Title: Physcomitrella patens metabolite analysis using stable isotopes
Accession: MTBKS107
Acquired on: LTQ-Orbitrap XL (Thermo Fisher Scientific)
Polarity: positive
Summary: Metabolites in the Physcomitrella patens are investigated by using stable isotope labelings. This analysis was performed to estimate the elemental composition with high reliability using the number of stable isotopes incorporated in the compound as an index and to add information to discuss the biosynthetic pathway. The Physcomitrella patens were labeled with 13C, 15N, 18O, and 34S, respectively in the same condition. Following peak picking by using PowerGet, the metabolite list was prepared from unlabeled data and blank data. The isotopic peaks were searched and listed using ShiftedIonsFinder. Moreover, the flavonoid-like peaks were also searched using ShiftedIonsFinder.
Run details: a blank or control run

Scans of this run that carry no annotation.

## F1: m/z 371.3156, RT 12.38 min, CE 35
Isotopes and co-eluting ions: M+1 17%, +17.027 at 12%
mass/charge|height
259.0425|100
129.0649|54
146.9989|51
240.8554|43
329.9274|18
111.0041|16
353.0056|14
355.2933|10
311.1448|6
354.6621|4
330.6976|4
340.1876|3
334.8824|3
356.8567|3
325.0925|2

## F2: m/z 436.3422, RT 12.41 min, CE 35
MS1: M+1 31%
mass/charge|height
391.0331|100
390.2303|7
149.0821|3
418.7374|2

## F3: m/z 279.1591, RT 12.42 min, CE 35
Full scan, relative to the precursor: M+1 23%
mass/charge|height
205.0707|100
237.9521|81
149.1071|31
260.9270|23
167.0793|20
201.0622|14
219.2740|3
263.0858|3
233.0515|3
264.1100|3
243.1396|3
223.1699|2

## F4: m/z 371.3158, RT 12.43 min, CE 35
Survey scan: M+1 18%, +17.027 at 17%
mass/charge|height
259.0996|100
147.1371|48
129.0494|40
240.7692|32
355.0504|29
111.0213|15
330.1181|12
353.1038|11
361.9890|8
329.2845|7
362.9138|6
213.2719|5
347.2365|3
356.0907|2
239.0929|2
204.2317|2

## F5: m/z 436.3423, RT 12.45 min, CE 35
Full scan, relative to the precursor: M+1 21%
mass/charge|height
390.9916|100
375.9286|4
149.1872|2

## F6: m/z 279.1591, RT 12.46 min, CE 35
mass/charge|height
204.8735|100
237.9155|41
149.1114|28
261.0144|17
201.0541|11
167.0817|9
255.2654|5
223.1151|3
243.1274|2

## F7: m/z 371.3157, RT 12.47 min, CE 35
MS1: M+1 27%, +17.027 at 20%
mass/charge|height
258.8978|100
128.9631|54
146.9770|53
240.7652|34
355.1603|24
329.8510|17
325.1219|12
111.0987|7
362.0649|6
353.0277|5
326.1556|3
360.4217|2

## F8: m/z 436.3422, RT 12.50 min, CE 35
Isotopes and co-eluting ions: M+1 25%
mass/charge|height
391.0095|100

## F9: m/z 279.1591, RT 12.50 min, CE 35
mass/charge|height
204.8862|100
237.9480|50
149.1138|21
261.1613|12
201.0320|12
167.0226|11
237.2839|7
270.7419|3
223.1847|3
235.0980|3
263.1202|2

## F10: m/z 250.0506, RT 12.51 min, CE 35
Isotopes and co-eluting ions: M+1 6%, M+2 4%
mass/charge|height
209.0606|100
226.8625|27
234.9884|9
233.9221|9
232.0822|7
193.0935|2
210.9462|2
136.0350|2

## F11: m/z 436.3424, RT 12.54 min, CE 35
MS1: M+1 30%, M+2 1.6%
mass/charge|height
390.9747|100
394.8203|3
417.8871|2

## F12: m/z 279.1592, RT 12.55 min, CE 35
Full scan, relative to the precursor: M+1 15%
mass/charge|height
204.9696|100
237.8792|44
149.1168|28
167.0381|14
260.9984|13
201.1011|9
258.7914|6
255.3220|6
270.2767|3
243.2866|3
202.1753|3
233.1257|2
221.0756|2

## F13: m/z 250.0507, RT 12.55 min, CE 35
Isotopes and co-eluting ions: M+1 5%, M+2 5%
mass/charge|height
209.0453|100
226.9146|24
234.0191|13
235.0001|9
231.9411|5
204.1264|3
211.1058|3

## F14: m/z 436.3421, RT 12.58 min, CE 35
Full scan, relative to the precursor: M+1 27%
mass/charge|height
391.0152|100

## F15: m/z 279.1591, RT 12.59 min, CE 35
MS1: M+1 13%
mass/charge|height
204.8453|100
237.9692|41
149.1839|22
260.9656|19
166.9389|13
201.1257|11
237.2774|9
255.8367|5
233.0162|4
264.0855|3
234.1185|2
219.1306|2

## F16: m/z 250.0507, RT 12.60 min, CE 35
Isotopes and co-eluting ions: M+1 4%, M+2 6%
mass/charge|height
208.9930|100
226.9659|26
233.9588|13
234.9709|8
232.0238|6
193.1526|2
136.1290|2

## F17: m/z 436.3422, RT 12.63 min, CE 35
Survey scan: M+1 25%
mass/charge|height
390.9229|100
417.8706|2
149.0065|2

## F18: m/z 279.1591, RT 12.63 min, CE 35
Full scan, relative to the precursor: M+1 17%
mass/charge|height
205.0887|100
237.8281|78
149.0363|39
260.8739|29
201.0752|16
167.0810|13
233.0961|6
251.0432|4
263.1461|3
206.8327|2
235.0764|2
223.1764|2
203.1795|2
269.7742|2

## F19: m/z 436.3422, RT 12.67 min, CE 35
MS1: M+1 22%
mass/charge|height
390.9347|100
394.8528|3
393.3318|3

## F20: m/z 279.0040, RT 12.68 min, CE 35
mass/charge|height
237.9035|100
205.0254|90
149.1223|30
260.8990|24
201.1324|16
167.0914|14
255.8518|9
243.2570|5
219.1363|4
235.1399|4
206.9541|3
255.1694|3
223.2290|3
101.1178|2

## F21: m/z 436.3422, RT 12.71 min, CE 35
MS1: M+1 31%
mass/charge|height
391.0210|100
390.2757|10
417.7794|8

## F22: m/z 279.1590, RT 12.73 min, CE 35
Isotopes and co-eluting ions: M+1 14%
mass/charge|height
204.8431|100
237.8367|85
149.0921|37
260.9275|34
201.1496|17
166.9150|12
263.7051|6
219.1704|4
233.1006|3
101.0659|3
223.1797|3
251.1550|3
247.2550|2

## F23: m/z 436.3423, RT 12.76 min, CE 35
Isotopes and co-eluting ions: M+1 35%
mass/charge|height
390.9704|100
395.1100|3
417.8538|3

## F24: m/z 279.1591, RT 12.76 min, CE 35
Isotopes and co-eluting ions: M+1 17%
mass/charge|height
205.0331|100
237.8677|72
260.9188|23
149.0078|22
201.2149|13
167.0554|8
233.0124|3
223.0977|2
251.0411|2

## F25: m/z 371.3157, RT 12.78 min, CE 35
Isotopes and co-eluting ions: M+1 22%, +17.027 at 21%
mass/charge|height
259.0483|100
146.9859|51
129.0638|36
240.8142|28
355.0966|16
111.1194|12
329.9719|7
352.7903|7
325.1233|5
328.2228|3
335.2108|3
311.2070|3
326.1767|3
362.7714|3
330.9150|2
307.7148|2

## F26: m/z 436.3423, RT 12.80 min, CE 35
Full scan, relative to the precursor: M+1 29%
mass/charge|height
391.1271|100
390.3292|10
417.6632|3
395.0149|2

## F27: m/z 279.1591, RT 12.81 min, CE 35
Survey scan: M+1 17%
mass/charge|height
204.8745|100
237.9476|48
149.0613|27
201.1487|16
260.9332|13
167.0654|10
237.2956|6
262.1673|2
276.7858|2

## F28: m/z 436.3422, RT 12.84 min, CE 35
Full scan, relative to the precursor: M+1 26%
mass/charge|height
391.1685|100
390.4768|32
394.6733|3
149.0869|3
412.9724|2
400.9667|2

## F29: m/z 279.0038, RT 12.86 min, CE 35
mass/charge|height
205.0086|100
237.9709|84
149.0834|32
261.0593|20
255.7109|10
167.0015|10
201.1167|7
237.2789|7
233.2250|5
250.9470|4
243.2695|2
112.9129|2
219.2347|2
206.9305|2

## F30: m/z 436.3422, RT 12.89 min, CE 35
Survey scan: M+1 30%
mass/charge|height
390.9967|100
394.6827|2

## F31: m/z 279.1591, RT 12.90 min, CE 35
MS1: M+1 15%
mass/charge|height
204.8749|100
237.8690|52
149.0416|27
201.1356|13
260.7774|10
167.0676|9
251.2018|3
233.0296|3
264.0450|2
243.1888|2
202.1533|2
238.9479|2

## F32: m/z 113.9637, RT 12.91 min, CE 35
mass/charge|height
73.0947|100
105.0632|21
69.0975|12
85.0073|9
98.8967|4
85.9494|3
70.0525|2
112.1285|2
91.0705|2

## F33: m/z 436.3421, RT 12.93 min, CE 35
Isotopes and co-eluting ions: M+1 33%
mass/charge|height
391.0404|100
390.2052|11
260.2111|2

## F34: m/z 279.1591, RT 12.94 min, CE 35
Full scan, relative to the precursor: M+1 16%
mass/charge|height
204.8922|100
237.8116|75
149.0577|20
260.8282|19
167.1401|14
201.1363|13
255.2943|6
264.1202|5
233.1446|4
221.0773|4
262.1066|3
223.0459|2
251.0521|2

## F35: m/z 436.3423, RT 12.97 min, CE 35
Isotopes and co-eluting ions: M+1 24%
mass/charge|height
390.9640|100
166.9512|2
401.2468|2

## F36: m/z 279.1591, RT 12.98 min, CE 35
mass/charge|height
204.8959|100
237.9218|54
149.0813|25
260.9237|19
201.1492|12
166.9994|11
219.0466|4
255.7387|4
233.0875|3

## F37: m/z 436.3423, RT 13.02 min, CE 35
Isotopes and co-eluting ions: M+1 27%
mass/charge|height
390.9277|100
394.8452|3
149.0641|2

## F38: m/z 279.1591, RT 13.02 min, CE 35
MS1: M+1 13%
mass/charge|height
204.9157|100
237.9954|59
260.9501|24
149.0825|23
166.9844|9
201.0522|8
264.0545|3
207.1424|3
232.9336|2
223.1824|2

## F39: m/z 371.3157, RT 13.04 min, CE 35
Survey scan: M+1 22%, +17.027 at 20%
mass/charge|height
259.0053|100
129.0645|46
146.9846|43
240.8300|39
330.0062|13
355.1111|12
111.1311|10
352.9807|8
330.8825|4
334.9888|4
353.8155|3
325.1604|3
217.0761|3
311.3414|3
322.1656|2

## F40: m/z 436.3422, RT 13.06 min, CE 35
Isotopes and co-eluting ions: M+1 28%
mass/charge|height
390.9797|100
389.9100|4

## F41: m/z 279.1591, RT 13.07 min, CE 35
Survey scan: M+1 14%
mass/charge|height
204.8694|100
149.1210|33
238.0457|30
201.0768|12
167.1114|11
232.9832|4
251.2612|3
207.0777|2

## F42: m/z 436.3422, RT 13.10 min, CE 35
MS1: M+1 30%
mass/charge|height
391.0319|100
391.9197|3
260.7616|2

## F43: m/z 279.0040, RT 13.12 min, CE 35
mass/charge|height
204.8714|100
237.8246|60
149.0532|27
260.9957|16
201.1422|12
166.9123|7
233.1292|3
263.9587|2
207.0900|2
262.8226|2

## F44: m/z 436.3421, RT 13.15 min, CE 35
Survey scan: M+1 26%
mass/charge|height
390.9228|100
148.9957|4

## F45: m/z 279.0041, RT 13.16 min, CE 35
mass/charge|height
204.7704|100
237.9472|73
149.0905|25
201.1923|16
261.1768|16
167.0230|12
250.9872|4
232.8809|4
263.8238|3
222.8095|3
241.0838|3
215.1730|2

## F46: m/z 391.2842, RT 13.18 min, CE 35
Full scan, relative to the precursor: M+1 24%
mass/charge|height
149.0402|100
278.9167|44
166.9687|24
259.8206|7
345.1275|6
327.9213|4
345.8377|3
372.0001|3
280.0305|3
350.0278|3
150.1266|3
344.2064|3
349.2486|2

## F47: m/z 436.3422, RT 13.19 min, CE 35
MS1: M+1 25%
mass/charge|height
391.1146|100
390.3267|14

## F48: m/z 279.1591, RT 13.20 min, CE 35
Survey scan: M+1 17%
mass/charge|height
204.8721|100
237.9966|49
149.0625|30
201.1838|24
261.0416|23
167.0806|12
255.8094|4
251.1412|4
255.1381|3
262.9906|3
222.9209|2

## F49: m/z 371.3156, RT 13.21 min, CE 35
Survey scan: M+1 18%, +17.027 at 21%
mass/charge|height
259.0766|100
146.9744|66
129.0671|43
329.9863|19
111.0522|16
355.1609|14
352.8518|12
325.0128|6
330.8035|4
334.7580|4
311.0802|4
326.0353|3

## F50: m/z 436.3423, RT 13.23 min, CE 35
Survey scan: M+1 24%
mass/charge|height
390.9611|100

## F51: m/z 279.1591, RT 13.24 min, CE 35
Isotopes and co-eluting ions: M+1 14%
mass/charge|height
205.0210|100
237.8904|78
149.0315|27
260.9632|22
167.1319|17
201.1649|9
223.0869|4
250.9558|4
264.0497|4
243.1845|3
221.2489|3
219.0736|2
202.1171|2

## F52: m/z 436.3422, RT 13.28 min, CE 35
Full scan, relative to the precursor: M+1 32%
mass/charge|height
391.0698|100
418.1134|3
394.9910|2
149.0564|2

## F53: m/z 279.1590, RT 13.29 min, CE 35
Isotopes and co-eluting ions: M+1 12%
mass/charge|height
204.8851|100
237.8695|47
149.1179|27
261.0145|13
201.0929|12
167.1081|10
232.9139|5
264.0378|3
221.2311|3
243.0676|2

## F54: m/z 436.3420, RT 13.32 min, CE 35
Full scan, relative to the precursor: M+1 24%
mass/charge|height
390.9783|100
395.2335|4

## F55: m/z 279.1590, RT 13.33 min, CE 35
mass/charge|height
205.0480|100
237.8648|47
149.0953|38
201.2419|18
167.0607|17
260.9282|15
202.1613|3
202.8608|3
264.0471|3
191.1432|3
233.0957|3

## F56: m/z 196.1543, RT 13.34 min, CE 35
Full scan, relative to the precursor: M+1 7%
mass/charge|height
154.9092|100
139.1407|19
178.0169|11
138.1053|7
172.9995|4
151.1638|4
179.1259|2
152.1194|2

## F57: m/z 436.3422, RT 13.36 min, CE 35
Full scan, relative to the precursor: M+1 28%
mass/charge|height
391.1094|100
390.2706|13
394.7155|3
278.9560|2
395.3169|2

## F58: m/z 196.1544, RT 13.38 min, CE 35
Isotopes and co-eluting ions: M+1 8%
mass/charge|height
154.9737|100
139.1047|22
178.1165|9
138.0770|8
172.9748|5
151.1788|3
152.0625|2

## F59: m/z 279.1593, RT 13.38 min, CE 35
mass/charge|height
204.8294|100
237.9075|63
149.0546|24
261.0736|15
167.0842|12
201.0931|10
233.0823|3
223.1497|3
264.1993|3
202.1518|2

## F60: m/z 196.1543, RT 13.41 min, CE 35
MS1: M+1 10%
mass/charge|height
154.9170|100
139.1468|18
178.0786|10
172.9103|4
151.1837|4
184.0245|3
187.1163|2
175.8124|2

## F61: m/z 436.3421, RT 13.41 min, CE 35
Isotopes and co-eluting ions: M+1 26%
mass/charge|height
391.0297|100
390.4164|25

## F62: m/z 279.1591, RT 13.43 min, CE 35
mass/charge|height
204.9196|100
237.8175|64
149.1568|27
201.1422|20
261.0372|15
167.0748|12
223.1164|4
255.7342|4
254.9393|2
263.1141|2
202.1409|2

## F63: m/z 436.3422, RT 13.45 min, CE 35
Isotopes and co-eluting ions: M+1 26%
mass/charge|height
390.9279|100
394.9841|3

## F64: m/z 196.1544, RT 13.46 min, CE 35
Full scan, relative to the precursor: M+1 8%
mass/charge|height
154.9146|100
139.1709|28
178.1125|9
152.1428|4
172.9058|3
151.0850|3

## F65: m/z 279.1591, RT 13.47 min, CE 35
mass/charge|height
204.9049|100
237.8748|79
149.1419|26
260.9713|25
201.2138|12
167.0633|8
250.9830|3
243.2145|2
253.2811|2
261.9908|2

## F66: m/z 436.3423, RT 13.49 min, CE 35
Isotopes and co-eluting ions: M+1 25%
mass/charge|height
391.1469|100
390.4657|21
419.1429|4
417.7251|3
149.0464|2

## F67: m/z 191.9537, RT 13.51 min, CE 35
mass/charge|height
177.0368|100
150.9352|8
145.9972|5

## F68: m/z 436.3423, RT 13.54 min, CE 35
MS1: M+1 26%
mass/charge|height
390.9617|100

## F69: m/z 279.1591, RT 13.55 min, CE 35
mass/charge|height
205.0923|100
237.9951|52
149.0880|37
201.0738|26
260.9597|20
167.0443|9
251.1757|4
270.2735|3
243.1802|3
233.1519|3
262.0530|3
264.0743|2

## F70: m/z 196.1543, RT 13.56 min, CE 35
mass/charge|height
155.0164|100
139.1850|20
178.0515|13
138.0768|7
173.0380|5
179.0447|2

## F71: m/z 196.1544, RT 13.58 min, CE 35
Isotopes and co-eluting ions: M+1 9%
mass/charge|height
154.9446|100
139.1073|28
138.0587|12
177.9675|9
151.0579|9
152.0243|5
179.1491|4
173.0943|3

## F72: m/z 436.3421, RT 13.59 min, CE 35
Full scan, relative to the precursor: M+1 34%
mass/charge|height
390.9665|100
394.9036|3

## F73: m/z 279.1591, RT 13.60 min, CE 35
mass/charge|height
205.0045|100
237.9653|68
149.1178|26
260.9853|22
201.2177|14
167.0059|12
251.0781|6
233.0727|3
219.1459|3
255.1467|3
243.0720|3
256.0198|3
222.8404|2
270.2814|2

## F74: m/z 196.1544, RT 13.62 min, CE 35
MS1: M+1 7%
mass/charge|height
138.0570|100
154.9462|49
179.0428|21
177.0135|20
178.0483|11
156.0532|9
154.1730|9
139.1642|7
151.1647|6
89.1201|5
105.0736|4
110.0863|3
173.0502|2
